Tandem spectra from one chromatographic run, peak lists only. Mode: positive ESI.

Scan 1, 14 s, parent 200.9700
m/z = 84.960, 102.970, 116.988, 134.999, 141.102, 153.010, 162.994, 172.978, 190.989, 191.989, 200.973
height = 13, 3, 2, 24, 13, 11, 24, 10, 100, 9, 23

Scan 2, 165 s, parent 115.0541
m/z = 56.965, 65.917, 70.065, 72.937, 73.938, 74.938, 90.948, 91.948, 92.948, 110.959, 115.054
height = 9, 2, 41, 30, 18, 21, 14, 5, 4, 3, 100

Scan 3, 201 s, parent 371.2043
m/z = 81.070, 84.081, 91.912, 371.204
height = 6, 7, 11, 100

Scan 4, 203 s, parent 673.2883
m/z = 91.915, 126.839, 163.061, 204.063, 205.071, 227.054, 317.126, 319.105, 329.146, 343.165, 344.173, 361.116, 362.123, 393.142, 442.171, 447.661, 488.401, 501.187, 543.409, 610.373, 641.256, 673.281
height = 8, 7, 40, 22, 84, 25, 7, 14, 45, 8, 41, 100, 11, 15, 8, 7, 7, 37, 7, 8, 12, 10

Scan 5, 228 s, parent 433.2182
m/z = 71.007, 91.098, 129.152, 223.928, 270.050, 314.376
height = 74, 78, 91, 90, 86, 100

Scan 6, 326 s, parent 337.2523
m/z = 81.070, 93.070, 95.086, 107.086, 109.101, 143.086, 145.101, 157.102, 159.117, 199.148, 209.133, 211.149, 223.149, 225.164, 227.143, 229.159, 237.164, 255.174, 293.226, 309.257, 319.242, 337.248
height = 5, 9, 12, 11, 13, 11, 14, 9, 4, 11, 36, 9, 11, 10, 21, 4, 16, 23, 9, 15, 43, 100

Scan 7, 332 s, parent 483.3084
m/z = 91.912, 209.115, 247.214, 483.306
height = 3, 13, 3, 100

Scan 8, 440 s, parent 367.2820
m/z = 69.070, 95.086, 97.102, 106.118, 300.261, 367.282
height = 3, 3, 3, 3, 3, 100

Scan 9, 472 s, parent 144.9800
m/z = 62.929, 103.956, 121.966, 144.982
height = 18, 13, 100, 3

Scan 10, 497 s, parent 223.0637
m/z = 53.146, 61.502, 76.189, 84.414, 110.165, 117.762, 122.477, 158.079, 223.065
height = 16, 19, 19, 22, 24, 21, 23, 23, 100

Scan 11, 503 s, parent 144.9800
m/z = 62.929, 103.956, 121.966, 144.982
height = 19, 14, 100, 3

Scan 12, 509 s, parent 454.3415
m/z = 50.003, 84.901, 172.050, 193.918, 243.800, 297.099, 305.281, 454.341
height = 2, 3, 11, 3, 3, 3, 13, 100

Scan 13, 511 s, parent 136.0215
m/z = 94.900, 109.076, 136.022
height = 10, 12, 100

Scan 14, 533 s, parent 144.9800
m/z = 62.929, 103.956, 121.966, 144.982
height = 20, 15, 100, 4

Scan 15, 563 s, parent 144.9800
m/z = 62.929, 103.956, 121.966, 144.982
height = 21, 15, 100, 3

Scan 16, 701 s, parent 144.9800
m/z = 62.929, 103.956, 121.966, 144.982
height = 19, 13, 100, 3

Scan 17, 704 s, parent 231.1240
m/z = 87.929, 107.060, 148.087, 149.071, 149.090, 189.115, 190.097, 231.122
height = 7, 12, 45, 8, 8, 22, 9, 100

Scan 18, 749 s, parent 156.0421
m/z = 66.061, 72.937, 74.097, 90.948, 113.964, 114.006, 114.965, 115.964, 127.911, 130.063, 131.974, 132.959, 142.967, 156.042
height = 4, 26, 10, 6, 30, 4, 7, 7, 4, 6, 19, 17, 6, 100

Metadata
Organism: Mus musculus
Instrument: Q Exactive
Preparation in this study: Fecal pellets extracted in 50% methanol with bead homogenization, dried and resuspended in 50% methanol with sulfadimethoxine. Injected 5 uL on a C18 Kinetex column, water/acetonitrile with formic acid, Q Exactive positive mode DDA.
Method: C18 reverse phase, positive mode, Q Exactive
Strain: C57BL/6N
Treatment: vehicle (borate-buffered saline)
Social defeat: SHC
Time: day 48
Latitude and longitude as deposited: 40.10 N, 107.25 W
Setting: normal light:dark cycle
Material: feces
Data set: ONR Primary - Stool
